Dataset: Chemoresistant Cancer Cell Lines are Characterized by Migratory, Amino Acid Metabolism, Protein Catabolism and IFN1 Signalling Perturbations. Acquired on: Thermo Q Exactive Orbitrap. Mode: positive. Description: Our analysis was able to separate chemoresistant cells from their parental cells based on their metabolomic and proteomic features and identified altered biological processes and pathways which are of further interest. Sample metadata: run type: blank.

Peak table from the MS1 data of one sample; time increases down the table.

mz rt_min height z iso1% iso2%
340.8038 27.19 8.3e5 - - -
195.1223 27.19 5.7e5 - - -
414.7811 27.19 5.5e5 - - -
253.1797 27.19 5.3e5 - - -
388.2131 27.19 5.0e5 - - -
238.1801 27.19 4.3e5 - - -
276.1830 27.19 2.3e5 - - -
286.2744 27.21 5.6e5 - - -
299.2579 27.21 4.5e5 - - -
340.0977 27.21 4.4e5 - - -
340.1914 27.22 1.3e6 - - -
340.3156 27.22 1.1e6 - - -
453.4294 27.22 1.1e6 - - -
277.2295 27.22 1.1e6 - - -
227.1386 27.22 8.9e5 - - -
199.1694 27.22 8.6e5 - - -
97.6839 27.22 6.8e5 - - -
352.3055 27.22 5.9e5 - - -
253.1912 27.22 5.6e5 - - -
331.7558 27.24 8.3e5 - - -
593.6425 27.24 8.3e5 - - -
240.1313 27.24 5.2e5 - - -
497.3379 27.25 1.1e6 - - -
285.8162 27.27 5.9e5 - - -
92.0583 27.27 5.7e5 - - -
220.1335 27.27 4.1e5 - - -
278.2118 27.28 1.3e6 - - -
331.0016 27.28 4.2e5 - - -
323.8504 27.30 8.9e5 - - -
370.2333 27.30 7.9e5 - - -
475.8724 27.31 8.4e5 - - -
212.0847 27.31 7.8e5 - - -
343.1539 27.33 9.6e5 - - -
216.2323 27.33 5.3e5 - - -
294.2065 27.35 9.6e5 - - -
313.1758 27.35 7.3e5 - - -
112.0871 27.35 5.2e5 - - -
222.1489 27.36 1.2e6 - - -
342.2656 27.36 8.2e5 - - -
372.2401 27.36 5.6e5 - - -
265.1039 27.38 8.5e5 - - -
113.0711 27.38 7.0e5 - - -
273.1847 27.38 6.7e5 - - -
212.1646 27.38 6.7e5 - - -
405.0408 27.38 6.2e5 - - -
410.3372 27.38 5.5e5 - - -
114.0914 27.39 1.2e6 - - -
331.2019 27.39 1.0e6 - - -
212.1057 27.39 9.6e5 - - -
192.1385 27.39 9.3e5 - - -
227.2649 27.42 7.5e5 - - -
281.8203 27.44 6.2e5 - - -
384.2209 27.45 9.8e5 - - -
500.4078 27.45 9.1e5 - - -
460.2935 27.45 8.6e5 - - -
416.2673 27.45 8.2e5 - - -
117.5913 27.45 8.1e5 - - -
138.0914 27.45 7.1e5 - - -
266.2326 27.47 9.7e5 - - -
196.1698 27.47 9.2e5 - - -
470.4392 27.50 1.2e6 - - -
249.1575 27.50 8.5e5 - - -
453.1032 27.50 5.8e5 - - -
353.2068 27.51 9.8e5 - - -
100.1091 27.51 8.0e5 - - -
169.8764 27.51 7.4e5 - - -
356.2781 27.51 7.1e5 - - -
172.1333 27.53 1.2e6 - - -
113.5855 27.53 5.7e5 - - -
726.5753 27.57 1.0e6 - - -
299.2587 27.57 5.8e5 - - -
453.2224 27.59 1.3e6 - - -
361.2438 27.59 9.7e5 - - -
469.3376 27.59 7.4e5 - - -
464.3346 27.60 1.2e6 - - -
696.4739 27.60 7.9e5 - - -
200.2012 27.60 6.5e5 - - -
227.1452 27.62 1.0e6 - - -
195.1230 27.62 7.9e5 - - -
593.6414 27.62 5.0e5 - - -
340.3272 27.63 8.4e5 - - -
905.6782 27.63 7.6e5 - - -
122.0965 27.65 1.1e6 - - -
566.4254 27.65 5.9e5 - - -
349.7659 27.68 7.2e5 - - -
146.9744 27.68 6.2e5 - - -
227.2128 27.69 1.2e6 - - -
212.0854 27.69 7.0e5 - - -
227.1317 27.69 6.8e5 - - -
249.1851 27.69 6.1e5 - - -
591.6436 27.69 5.5e5 - - -
308.0910 27.69 4.3e5 - - -
227.2649 27.71 4.9e5 - - -
145.0972 27.71 4.4e5 - - -
166.0862 27.72 4.4e5 - - -
261.1596 27.72 3.7e5 - - -
428.2756 27.74 9.6e5 - - -
475.8723 27.74 7.3e5 - - -
250.1185 27.74 3.4e5 - - -
235.0801 27.76 3.9e5 - - -
